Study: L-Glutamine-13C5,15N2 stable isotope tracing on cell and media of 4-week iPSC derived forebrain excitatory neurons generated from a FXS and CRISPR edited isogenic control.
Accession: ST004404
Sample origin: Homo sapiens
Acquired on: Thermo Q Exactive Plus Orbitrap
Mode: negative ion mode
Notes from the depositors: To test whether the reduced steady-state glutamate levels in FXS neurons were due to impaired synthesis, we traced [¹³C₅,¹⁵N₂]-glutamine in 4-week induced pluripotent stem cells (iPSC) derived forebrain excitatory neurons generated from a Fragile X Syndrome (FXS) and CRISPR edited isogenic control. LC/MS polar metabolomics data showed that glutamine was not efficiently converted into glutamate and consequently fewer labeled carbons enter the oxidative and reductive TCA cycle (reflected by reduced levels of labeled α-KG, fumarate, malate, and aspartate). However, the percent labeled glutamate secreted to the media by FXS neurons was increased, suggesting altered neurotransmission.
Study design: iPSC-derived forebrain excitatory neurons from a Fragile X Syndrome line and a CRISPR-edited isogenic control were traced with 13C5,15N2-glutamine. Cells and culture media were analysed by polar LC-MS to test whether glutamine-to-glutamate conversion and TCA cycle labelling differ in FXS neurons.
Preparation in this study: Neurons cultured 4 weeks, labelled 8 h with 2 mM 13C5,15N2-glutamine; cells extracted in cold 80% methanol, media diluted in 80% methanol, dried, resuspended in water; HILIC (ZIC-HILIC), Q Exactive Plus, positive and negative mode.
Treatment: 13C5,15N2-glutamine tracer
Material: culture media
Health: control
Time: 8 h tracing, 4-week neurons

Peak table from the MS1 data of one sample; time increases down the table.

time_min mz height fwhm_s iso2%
15.98 180.041 5.2e5 72 -
15.98 123.038 4.8e5 66 -
15.98 163.050 4.6e5 60 -
15.98 215.057 4.5e5 73 -
15.98 178.073 4.2e5 72 -
15.98 164.057 4.1e5 72 -
15.98 158.054 4.1e5 88 -
15.98 167.045 4.0e5 72 -
15.98 197.057 3.8e5 65 -
15.98 204.077 3.4e5 49 -
15.98 121.059 3.4e5 72 -
15.98 92.013 3.3e5 66 -
15.98 156.031 3.2e5 20 -
15.98 198.042 2.8e5 44 -
15.98 131.060 2.8e5 13 -
15.98 208.062 2.7e5 14 -
15.98 93.027 2.7e5 9 -
15.98 85.039 2.2e5 24 -
15.98 125.054 2.1e5 10 -
15.98 312.122 2.0e5 16 -
15.98 215.076 2.0e5 7 -
15.98 130.050 1.8e5 6 -
15.98 244.906 1.6e5 4 -
15.98 262.085 1.4e5 10 -
15.98 316.116 1.2e5 7 -
15.98 337.117 1.1e5 13 -
15.98 340.116 1.1e5 11 -
16.00 243.100 7.4e5 15 -
16.00 126.030 6.6e5 72 -
16.00 220.084 5.8e5 16 -
16.00 231.089 4.7e5 15 -
16.00 115.050 4.4e5 73 -
16.00 167.057 4.3e5 72 -
16.00 271.095 4.3e5 16 -
16.00 242.068 3.4e5 17 -
16.00 190.081 3.4e5 36 -
16.00 192.041 3.3e5 65 -
16.00 206.057 3.3e5 70 -
16.00 233.068 3.1e5 15 -
16.00 265.085 2.7e5 15 -
16.00 260.115 2.7e5 16 -
16.00 163.025 2.7e5 10 -
16.00 260.079 2.6e5 15 -
16.00 262.095 2.4e5 19 -
16.00 166.025 2.4e5 30 -
16.00 179.046 2.3e5 7 -
16.00 106.043 2.3e5 7 -
16.00 272.116 2.2e5 16 -
16.00 248.115 1.9e5 34 -
16.00 306.111 1.9e5 10 -
16.00 276.100 1.8e5 16 -
16.00 295.095 1.8e5 10 -
16.00 246.063 1.8e5 17 -
16.00 287.090 1.8e5 13 -
16.00 229.092 1.7e5 14 -
16.00 256.103 1.5e5 4 -
16.00 321.122 1.5e5 20 -
16.00 293.116 1.5e5 16 -
16.03 182.056 5.6e5 66 -
16.03 168.041 5.5e5 72 -
16.03 96.044 3.3e5 82 -
16.03 122.043 2.5e5 79 -
16.03 112.014 2.3e5 7 -
16.03 83.032 1.8e5 6 -
16.03 103.029 1.7e5 6 -
16.03 224.916 1.2e5 23 -
16.03 338.138 9.8e4 27 -
16.03 286.923 9.2e4 28 -
16.05 233.104 2.8e5 22 -
16.05 270.111 2.6e5 16 -
16.05 225.078 2.3e5 16 -
16.05 289.106 1.7e5 16 -
16.05 307.106 1.6e5 4 -
16.05 243.064 1.5e5 14 -
16.05 237.099 1.4e5 4 -
16.05 264.110 1.4e5 4 -
16.08 240.871 9.0e4 20 -
16.10 136.051 7.4e5 6 -
16.10 154.946 1.8e5 20 -
16.10 158.943 9.5e4 19 -
16.15 180.957 1.8e5 17 -
16.20 173.957 8.0e4 17 -
16.27 114.018 1.3e5 4 -
16.27 272.884 9.9e4 17 -
16.29 310.878 9.1e4 22 -
16.32 195.905 1.7e5 17 -
16.32 264.909 8.6e4 22 -
16.32 416.842 8.3e4 16 -
16.32 192.911 8.3e4 12 -
16.34 136.051 5.0e5 10 -
16.34 350.870 8.6e4 23 -
16.34 304.901 7.6e4 23 -
16.39 229.084 7.4e4 6 -
